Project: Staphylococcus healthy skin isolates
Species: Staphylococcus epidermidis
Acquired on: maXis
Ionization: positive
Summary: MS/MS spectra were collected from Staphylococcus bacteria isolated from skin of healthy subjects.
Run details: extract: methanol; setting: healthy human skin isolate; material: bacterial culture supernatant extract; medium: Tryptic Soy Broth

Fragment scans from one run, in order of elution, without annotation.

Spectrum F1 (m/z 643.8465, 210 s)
Vs (over 50%) at m/z 344.1809.
S (20 to 50%) at m/z 229.1538.
M (5 to 20%) at m/z 183.1488 217.1337 326.2005 229.1213 227.1041 245.1130 321.1534 455.2683 342.1853 345.1825 618.3214 230.1160 583.3281 244.1278 215.1442 319.2065.

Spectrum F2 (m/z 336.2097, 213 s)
Vs (over 50%) at m/z 120.0825 132.1006 199.1430 171.1482.
S (20 to 50%) at m/z 245.1109.
M (5 to 20%) at m/z 279.1753 334.1526 195.1138 294.1840 133.0865 98.0537 217.1399 296.1904 121.0824 294.1511 171.0929 169.1355 246.1321.

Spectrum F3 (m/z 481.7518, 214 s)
Vs (over 50%) at m/z 120.0806 223.1083.
S (20 to 50%) at m/z 227.1040 245.1288 479.2613.
M (5 to 20%) at m/z 229.1496 217.1263 326.1676 244.1281 116.0720 171.0904 183.1539 269.1750 364.2052 298.1715 121.0832 224.1020 187.1081.

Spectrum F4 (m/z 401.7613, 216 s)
Vs (over 50%) at m/z 229.1544.
S (20 to 50%) at m/z 251.1494 376.1975 364.2315.
M (5 to 20%) at m/z 223.1563 234.1204 230.1542 116.0693 211.1456 166.0591 261.1368 229.0987 233.1408 252.1451 249.0916 200.1529.
W (up to 5%) at m/z 110.0685 377.2019.

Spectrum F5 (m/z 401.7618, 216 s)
Vs (over 50%) at m/z 229.1537.
S (20 to 50%) at m/z 251.1478.
M (5 to 20%) at m/z 230.1562 234.1221 364.2386 324.2172 362.1752 376.2016 205.1458 116.0686 364.2150 261.1412 255.1699 231.1560 211.1243 249.0913 178.1328.
W (up to 5%) at m/z 251.1206.

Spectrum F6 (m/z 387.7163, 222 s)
Vs (over 50%) at m/z 229.1534.
M (5 to 20%) at m/z 302.1574 230.1542 120.0795 245.0860 171.1488 285.1410 203.1187 186.0882 315.1907 197.1072 183.1480 118.0853 116.0730 376.2099 215.1396 184.0790 199.1413.

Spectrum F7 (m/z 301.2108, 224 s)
Vs (over 50%) at m/z 112.0756 175.1050.
S (20 to 50%) at m/z 283.2032 186.1341 116.0728 129.1026 254.0697 187.1589.
M (5 to 20%) at m/z 284.1966 115.0731 241.1796 132.0976 167.0611 256.0901 213.0634 282.0797 168.0628 129.0826.

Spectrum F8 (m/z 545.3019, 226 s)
Vs (over 50%) at m/z 229.1531 383.2275 201.1224 300.1898 173.1262.
S (20 to 50%) at m/z 463.2521 286.1739 245.1266 217.1317.
M (5 to 20%) at m/z 230.1566 384.2257 202.1256 301.1921 263.1392 136.0764 399.2000 435.2598 174.1308.

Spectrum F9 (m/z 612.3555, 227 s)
Vs (over 50%) at m/z 344.1739 245.1062 229.1546 199.1443 211.1477.
S (20 to 50%) at m/z 298.2106 284.1327 171.1460 244.1309 610.3379 326.1690 583.3420 216.1386 312.1150 383.2347 230.1169 384.1677 429.1665.

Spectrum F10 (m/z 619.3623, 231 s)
Vs (over 50%) at m/z 344.1793 213.1599 229.1546 227.0981 245.1182 326.2082.
S (20 to 50%) at m/z 540.0054 215.1367 199.1087 247.1265 169.1302 312.2262 235.1467 211.1340 583.3207 373.9573 228.9077 427.2659.

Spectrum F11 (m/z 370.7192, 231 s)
Vs (over 50%) at m/z 244.1247 273.1911.
S (20 to 50%) at m/z 245.1257 326.1286 116.0704 301.1855 160.1168 160.0633 176.0678 231.0979 263.1215 229.1184.
M (5 to 20%) at m/z 224.1100 173.1205 355.2621 174.1204 211.1752 199.1503.

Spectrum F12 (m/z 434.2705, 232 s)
Vs (over 50%) at m/z 296.1950 132.1009 197.1312 279.1733 395.2629.
S (20 to 50%) at m/z 169.1304 367.2701 198.1315 396.2660 394.2690 297.2007 120.0779 86.1015 295.1851 160.0894 294.1548 365.2567 306.1826.

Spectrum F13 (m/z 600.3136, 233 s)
Vs (over 50%) at m/z 247.1170 485.2520 372.1644 275.1104 229.1551 360.1874 600.3123 326.2059.
S (20 to 50%) at m/z 230.1118 116.0686 486.2560 245.1398.
M (5 to 20%) at m/z 373.1700 179.0549 183.1475 273.1309 211.1424 191.0550.

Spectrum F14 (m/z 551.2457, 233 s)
Vs (over 50%) at m/z 551.2440.
M (5 to 20%) at m/z 533.2395 326.2043 229.1491 438.1616 420.1561 323.0748 183.1493 305.0999 230.1149 306.1056 245.1124 439.1650 437.2181.
W (up to 5%) at m/z 438.0397 533.1989 338.2477 356.7335.

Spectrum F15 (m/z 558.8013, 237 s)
Vs (over 50%) at m/z 360.1929 229.1531.
S (20 to 50%) at m/z 445.1800 148.0640 361.2035 346.1017 211.1398 211.1741 263.1357 231.0810 247.1136 223.1433 169.1322 116.0656.
M (5 to 20%) at m/z 508.2670 187.0714 230.0909 488.2928.

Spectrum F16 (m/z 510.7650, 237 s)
Vs (over 50%) at m/z 245.1020 148.0593 255.1089 86.0980 229.1574 342.1578 508.3035 302.1494 227.1131 252.1540 335.1391.
S (20 to 50%) at m/z 364.1582 116.0688 147.0785 261.1426 229.0724 262.1430 283.1074.

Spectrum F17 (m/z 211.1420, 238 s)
Vs (over 50%) at m/z 211.1409.
M (5 to 20%) at m/z 164.1153 155.1355 92.0562 149.0586 209.1266 86.0938.
W (up to 5%) at m/z 194.1102.

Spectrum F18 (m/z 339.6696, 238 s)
Vs (over 50%) at m/z 116.0706 325.1356 258.0630.
M (5 to 20%) at m/z 230.0689 212.0530 183.1489 292.1378 326.1417 231.1281 266.0700 279.2037 301.1102 86.0900 247.0763.
W (up to 5%) at m/z 211.1496 234.1091 189.0613 331.1328.

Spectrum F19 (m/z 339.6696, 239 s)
Vs (over 50%) at m/z 116.0695 325.1417.
M (5 to 20%) at m/z 258.0719 240.0584 183.1533 259.0620 283.0959 211.0984 255.0950 231.1186 86.1010 171.0189 303.2012 242.0424 261.1183 117.0371 184.1584 266.1095.

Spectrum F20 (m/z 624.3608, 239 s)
Vs (over 50%) at m/z 622.0291.
M (5 to 20%) at m/z 229.1524 283.1294 540.0051.
W (up to 5%) at m/z 248.9111 287.9499 413.9787 477.9821 286.1386 245.1152 247.9328 558.0125 186.1224 299.2039 336.9522 267.9364 227.1024 229.0722.

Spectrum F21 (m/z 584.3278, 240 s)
Vs (over 50%) at m/z 231.1239 211.1407 259.1181 326.2108 469.2582.
S (20 to 50%) at m/z 229.1561 242.1391 356.1758 327.2187 344.1797 195.1143 360.1901 227.0999 263.1392 143.0826 229.0986 326.1620 116.0721.

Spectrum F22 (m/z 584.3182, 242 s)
Vs (over 50%) at m/z 344.1801 259.1186 326.2085 231.1177.
S (20 to 50%) at m/z 116.0697 230.1107 211.1458 245.1202 469.2602 183.1480 263.1302 427.2561 229.1218 229.1581 356.1768 360.1926.
M (5 to 20%) at m/z 241.1566 281.2117.

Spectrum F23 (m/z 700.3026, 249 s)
Vs (over 50%) at m/z 420.1965.
S (20 to 50%) at m/z 307.1082 120.0817 567.2639 281.1106.
M (5 to 20%) at m/z 421.1892 568.2661 392.2008 473.2778 261.1557 393.2068 279.1197 394.2046 569.2496 282.1091 116.0695 308.1188 423.2007.

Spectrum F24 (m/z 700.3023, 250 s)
Vs (over 50%) at m/z 420.1949.
S (20 to 50%) at m/z 473.2732 307.1100 568.2720 567.2682 229.1604.
M (5 to 20%) at m/z 392.1997 120.0745 281.1095 627.3591 141.0760 250.1280 251.1451 371.1991 476.2226 394.1909 283.1150 439.2715.

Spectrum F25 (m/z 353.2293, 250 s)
Vs (over 50%) at m/z 353.2314.
S (20 to 50%) at m/z 329.3206.
M (5 to 20%) at m/z 351.1781 215.1386 185.1335 229.1465 329.0255 154.0149 100.0729 247.1658 98.0683 347.0954 308.1431 193.1305 222.0609 252.1052 263.1404 334.1457.

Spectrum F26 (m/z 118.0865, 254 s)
Vs (over 50%) at m/z 118.0866.
M (5 to 20%) at m/z 118.1229.

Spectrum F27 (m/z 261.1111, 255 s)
Vs (over 50%) at m/z 181.0128 242.1599.

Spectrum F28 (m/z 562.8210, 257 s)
Vs (over 50%) at m/z 230.1108 344.1776.
S (20 to 50%) at m/z 193.0960 342.1852 199.1453 118.0845 227.1072 245.1220.
M (5 to 20%) at m/z 329.1832 199.1081 171.1494 231.1189 358.2066 473.2831 486.2645 221.0958 226.1193 455.2526.

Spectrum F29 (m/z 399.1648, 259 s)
Vs (over 50%) at m/z 266.1258.
S (20 to 50%) at m/z 294.1186 267.1310 167.0581.
M (5 to 20%) at m/z 213.0715 353.1423 294.0776 229.1519 86.0952 185.0811 166.0425 397.2342 301.2143 106.1447 195.0630 326.1447 183.0347 198.1243.

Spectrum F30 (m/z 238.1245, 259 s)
Vs (over 50%) at m/z 238.1257.
M (5 to 20%) at m/z 134.9382 163.0715 220.0903 193.1189 95.0842 164.0815 206.1019.

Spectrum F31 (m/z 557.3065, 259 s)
Vs (over 50%) at m/z 245.1167 229.1559.
S (20 to 50%) at m/z 360.1918 101.0696 287.1647 263.1356 343.1788 373.1797 161.1114 245.0596 327.2067.
M (5 to 20%) at m/z 278.1099 342.1913 262.1649 237.0971 314.1861 246.1118 295.1660.

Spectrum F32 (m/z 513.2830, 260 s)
Vs (over 50%) at m/z 229.1538 245.1101.
S (20 to 50%) at m/z 199.1454 246.1105 281.2113.
M (5 to 20%) at m/z 200.1459 215.1405 256.1168 361.8352 244.1212 320.1016 353.1356 380.1637 217.1314 227.1202 454.2480 214.0814 455.2374.

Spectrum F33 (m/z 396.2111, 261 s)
Vs (over 50%) at m/z 229.1531.
S (20 to 50%) at m/z 353.1379 325.1404 258.0556.
M (5 to 20%) at m/z 230.1534 326.1462 212.1468 394.1495 354.1422 116.0648 294.1200 242.1054 86.0955 102.0430 211.1203 295.0865 245.1315 350.3056.

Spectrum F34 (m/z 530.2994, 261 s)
Vs (over 50%) at m/z 229.1562.
S (20 to 50%) at m/z 271.1317 493.1458 230.1591 530.3041.
M (5 to 20%) at m/z 274.1553 230.1083 347.1599 272.1003 200.0677 299.0908 245.1310 172.1360 213.1186 223.0972 288.1884 206.0577 247.0397.

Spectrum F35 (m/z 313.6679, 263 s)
Vs (over 50%) at m/z 273.1339 116.0698.
S (20 to 50%) at m/z 301.1282 206.0566.
M (5 to 20%) at m/z 274.1374 231.1237 188.0430 117.0749 217.0685 166.1251 183.1536 302.1283 211.1471.
W (up to 5%) at m/z 189.0429 161.0763 211.1200 259.1220 273.0794.

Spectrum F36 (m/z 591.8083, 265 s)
Vs (over 50%) at m/z 245.1107.
S (20 to 50%) at m/z 229.1546 342.1712.
M (5 to 20%) at m/z 379.0836 356.1433 246.1218 253.0851 197.0913 308.2138 391.1947 356.1871 429.2682 104.0513 314.1667 589.3043 226.1207 229.0063 279.1437.

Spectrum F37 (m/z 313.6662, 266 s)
Vs (over 50%) at m/z 116.0688 273.1323.
S (20 to 50%) at m/z 301.1337 188.0397 115.0743.
M (5 to 20%) at m/z 207.0647 232.1198 200.1613 241.0777 116.0491 201.1660 209.1016 275.1351 183.1296 275.0051 265.1485 273.0455 286.1737.

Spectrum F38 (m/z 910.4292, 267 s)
Vs (over 50%) at m/z 910.4270.
S (20 to 50%) at m/z 797.3497 798.3412.
M (5 to 20%) at m/z 383.2343 405.2052 536.2429 263.1319 406.2071 649.3219 537.2508 292.1292 654.2834 217.1154 120.0805 230.1124 700.2503 231.0385 292.0983.

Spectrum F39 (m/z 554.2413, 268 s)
Vs (over 50%) at m/z 292.1067 264.1121.
S (20 to 50%) at m/z 229.1525.
M (5 to 20%) at m/z 293.1068 265.1131 230.1048 245.1274 292.0293 439.1436 213.0634 116.0617 213.0961 264.0532 360.1862 86.0881 302.1786 227.1015 307.0486.

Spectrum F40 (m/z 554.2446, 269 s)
Vs (over 50%) at m/z 292.1092.
S (20 to 50%) at m/z 264.1118 229.1560.
M (5 to 20%) at m/z 293.1102 326.2029 230.1083 360.1902 167.0486 185.0730 292.0677 376.1854 536.3035 246.1346.
W (up to 5%) at m/z 211.1434 244.1336 153.0504 213.0596 233.1224.

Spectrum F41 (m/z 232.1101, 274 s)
Vs (over 50%) at m/z 232.1127.
M (5 to 20%) at m/z 171.0733 154.0729 157.0727 173.0888 192.9397 182.1007.
W (up to 5%) at m/z 215.9268.

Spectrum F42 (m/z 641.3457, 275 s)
Vs (over 50%) at m/z 344.1819.
S (20 to 50%) at m/z 345.1817 229.1190 227.1022 199.1053.
M (5 to 20%) at m/z 342.1835 583.3095 356.1991 229.1553 310.1909 247.1235 255.1088 344.1311 358.1857 167.1245 225.1590 357.1906 231.1535.

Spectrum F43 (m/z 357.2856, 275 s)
Vs (over 50%) at m/z 321.1733 195.0619 317.0817 196.1237 334.0240 261.1275 319.0577 340.2693 209.1909 297.1536 182.0902 274.0861 339.0953 355.1477.
S (20 to 50%) at m/z 158.0930 241.1782 327.0523 156.0724.

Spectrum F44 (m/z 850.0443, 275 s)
Vs (over 50%) at m/z 807.9992.
S (20 to 50%) at m/z 850.0515 252.1550 469.7391.
M (5 to 20%) at m/z 233.1402 244.1243 338.1191 809.0087 244.0931 191.9959 293.1801 348.9767 675.9951 710.9937 299.9388 447.1747 809.9478 583.9153.

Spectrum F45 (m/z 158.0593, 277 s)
Vs (over 50%) at m/z 158.0598.
M (5 to 20%) at m/z 135.9517.

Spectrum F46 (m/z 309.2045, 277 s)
Vs (over 50%) at m/z 307.1843.
S (20 to 50%) at m/z 117.0351 242.0955 233.1494 292.8316 239.0472 175.2061 269.0141 97.0100.
M (5 to 20%) at m/z 307.0691.

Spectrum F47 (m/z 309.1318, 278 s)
Vs (over 50%) at m/z 309.1336.
M (5 to 20%) at m/z 303.0945 307.1949 104.0553 177.0410 183.0620 229.0367 115.9991 293.1946 285.0505 237.1056 269.0337 291.1214 267.1212 155.0615.

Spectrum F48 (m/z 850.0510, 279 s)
Vs (over 50%) at m/z 807.9911 808.0186.
S (20 to 50%) at m/z 553.7055 655.9828 352.1252 411.1850 409.9510 544.2276 678.2719 222.9642 475.1478 236.9593 755.3233 327.2013 251.9160 388.9820 440.2010 808.9985.

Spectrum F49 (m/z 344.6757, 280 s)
Vs (over 50%) at m/z 335.1459 116.0723.
S (20 to 50%) at m/z 240.0761 132.0981 222.0639 309.2124 249.0843 336.1586 234.1475 118.0702 222.9861 294.2096 252.0475 251.1518 184.1245 224.8923 271.1310 326.0052.

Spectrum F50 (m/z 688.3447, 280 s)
Vs (over 50%) at m/z 335.1465 326.2085 573.2708 211.1373 363.1457 268.0714.
S (20 to 50%) at m/z 335.1164 230.1537 229.1548 317.1319 688.3406 545.2834 365.2282 357.2214 556.2628 400.2537 600.9669 240.0701.

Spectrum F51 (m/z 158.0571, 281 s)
Vs (over 50%) at m/z 97.9910 83.0887 151.9614.

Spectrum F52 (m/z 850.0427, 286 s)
Vs (over 50%) at m/z 808.0076.
S (20 to 50%) at m/z 319.9333 675.9760.
M (5 to 20%) at m/z 348.9788 237.1054 807.9418 443.2807 573.2186 349.1442 207.1105 172.1091 739.2563 166.0498 342.9666 578.2889 646.0944 128.9482 373.1728.

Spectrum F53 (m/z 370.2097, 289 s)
Vs (over 50%) at m/z 229.1532.
S (20 to 50%) at m/z 273.1331 301.1278.
M (5 to 20%) at m/z 183.1486 230.1609 86.0940 211.1461.
W (up to 5%) at m/z 274.1396 188.0346 206.0542 302.1406 313.7110 231.1237 132.0972 231.1590 207.0594 275.1418 228.7766.

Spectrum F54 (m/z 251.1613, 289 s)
Vs (over 50%) at m/z 228.9969 191.0785 234.0428.

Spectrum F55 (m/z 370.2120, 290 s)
Vs (over 50%) at m/z 229.1539 301.1271 273.1342.
S (20 to 50%) at m/z 274.1342 211.1415 134.0454 188.0423 223.1384 184.1583.
M (5 to 20%) at m/z 183.1079 108.0433 149.0681 219.2163 229.1187 241.0818 302.1335 302.1640 329.0757.

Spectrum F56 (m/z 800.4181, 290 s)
Vs (over 50%) at m/z 294.1433 420.1895 120.0843 276.1316 277.1218.
S (20 to 50%) at m/z 307.1125 289.1015 295.1535 229.1095 424.3612 285.1915 376.1824 441.3495 568.2553 201.1261 414.8243 692.3761 173.0204.

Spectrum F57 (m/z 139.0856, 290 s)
Vs (over 50%) at m/z 139.0881.
S (20 to 50%) at m/z 109.0770.

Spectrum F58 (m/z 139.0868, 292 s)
Vs (over 50%) at m/z 121.0738 109.0775 110.0248.
S (20 to 50%) at m/z 107.0479.

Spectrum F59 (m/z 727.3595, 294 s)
Vs (over 50%) at m/z 402.1563 374.1621 326.1996 612.2916 727.3500 211.1508 261.0710.
S (20 to 50%) at m/z 279.0898 327.2058 375.1629 374.1158 211.1222 307.0683 244.1258 247.1252 252.0660 183.1552 212.1435.

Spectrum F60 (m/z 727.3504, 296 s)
Vs (over 50%) at m/z 374.1638 612.3110 727.3588.
S (20 to 50%) at m/z 326.2058 261.0695 499.2012 402.1384 289.0739 327.2032 612.2707 183.1513 229.1569.
M (5 to 20%) at m/z 466.3142 402.1706 231.1350 211.1449 375.1708 245.1645.

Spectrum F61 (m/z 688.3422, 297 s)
Vs (over 50%) at m/z 326.2065 268.0725.
S (20 to 50%) at m/z 335.1497 573.2801 363.1456 211.1421 183.1478 688.3353 327.2105.
M (5 to 20%) at m/z 250.0629 336.1515 460.1926 574.2830 269.0777 364.1500 229.1508 184.1486 212.1482.

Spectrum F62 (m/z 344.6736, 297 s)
Vs (over 50%) at m/z 116.0711 335.1498.
S (20 to 50%) at m/z 268.0859.
M (5 to 20%) at m/z 267.0791 250.0581 269.0742 336.1471 251.0656 129.9871 279.0977 307.1466 264.1173 323.1363 336.0552 252.0657 327.0091 194.1165 211.0316.

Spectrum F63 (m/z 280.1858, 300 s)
Vs (over 50%) at m/z 280.1849.
S (20 to 50%) at m/z 278.1768.

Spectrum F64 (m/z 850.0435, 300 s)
Vs (over 50%) at m/z 808.0034.
S (20 to 50%) at m/z 850.0372 237.0801 808.9857 417.1402 795.2747 231.0812 171.0852 140.0314 345.1742 807.9485 232.0746 284.1062 237.0535 563.9849.
M (5 to 20%) at m/z 749.3495 342.1766 245.1155.

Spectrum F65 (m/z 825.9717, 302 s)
Vs (over 50%) at m/z 333.1949 825.9711.
S (20 to 50%) at m/z 205.0971 417.1360 274.1109 164.9327 231.0826 169.1182 265.1825 530.2272 371.2084 307.0751 562.8994 302.1234 470.0157 213.0670 245.8813 338.1296.

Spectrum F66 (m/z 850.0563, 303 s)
Vs (over 50%) at m/z 808.0069 809.0275.
S (20 to 50%) at m/z 850.0590 808.9866 327.1448 345.1476.
M (5 to 20%) at m/z 319.9325 265.0266 219.0705 405.0430 292.9264 563.9862 238.9588 807.8885 186.0788 466.7506 515.2367 413.2576.

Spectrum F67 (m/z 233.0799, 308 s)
Vs (over 50%) at m/z 233.0780.
S (20 to 50%) at m/z 98.9835 217.0986.
M (5 to 20%) at m/z 183.2048.

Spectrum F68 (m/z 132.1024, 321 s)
Vs (over 50%) at m/z 132.0998 86.0972.
S (20 to 50%) at m/z 97.9851.
M (5 to 20%) at m/z 89.0661.

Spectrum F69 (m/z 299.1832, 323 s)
Vs (over 50%) at m/z 299.1848.
S (20 to 50%) at m/z 257.2553 175.1640.
M (5 to 20%) at m/z 239.2426 260.0317 265.1456 95.0831 130.0789 249.1433 227.0984 258.2025 258.2519 276.8985 162.8203 223.1753.

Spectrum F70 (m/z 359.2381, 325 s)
Vs (over 50%) at m/z 359.2406.
M (5 to 20%) at m/z 130.0886 343.0088 198.1317 327.9923 263.1913 335.0580 285.0289 132.0915 339.2212.
W (up to 5%) at m/z 203.0219 214.0550 228.9762 299.2059 305.2613 316.9872 310.9495 344.0146.

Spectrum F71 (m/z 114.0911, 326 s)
Vs (over 50%) at m/z 114.0895.
M (5 to 20%) at m/z 91.0510.

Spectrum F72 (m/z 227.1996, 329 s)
Vs (over 50%) at m/z 227.1962.
M (5 to 20%) at m/z 211.1042 209.1938 183.1134 90.9781 181.0866 124.0788 168.1480 169.1563 208.0757 169.0793 186.9489.
W (up to 5%) at m/z 168.9840.

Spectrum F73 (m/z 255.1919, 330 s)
Vs (over 50%) at m/z 255.1911.
M (5 to 20%) at m/z 97.1027 239.1550 138.9038 222.0283 98.0569 247.1385 109.1057 141.0514.
W (up to 5%) at m/z 163.0725 179.1042 197.0487 197.1295 194.8188.

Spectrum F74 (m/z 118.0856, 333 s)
Vs (over 50%) at m/z 118.0888.
M (5 to 20%) at m/z 118.0681.
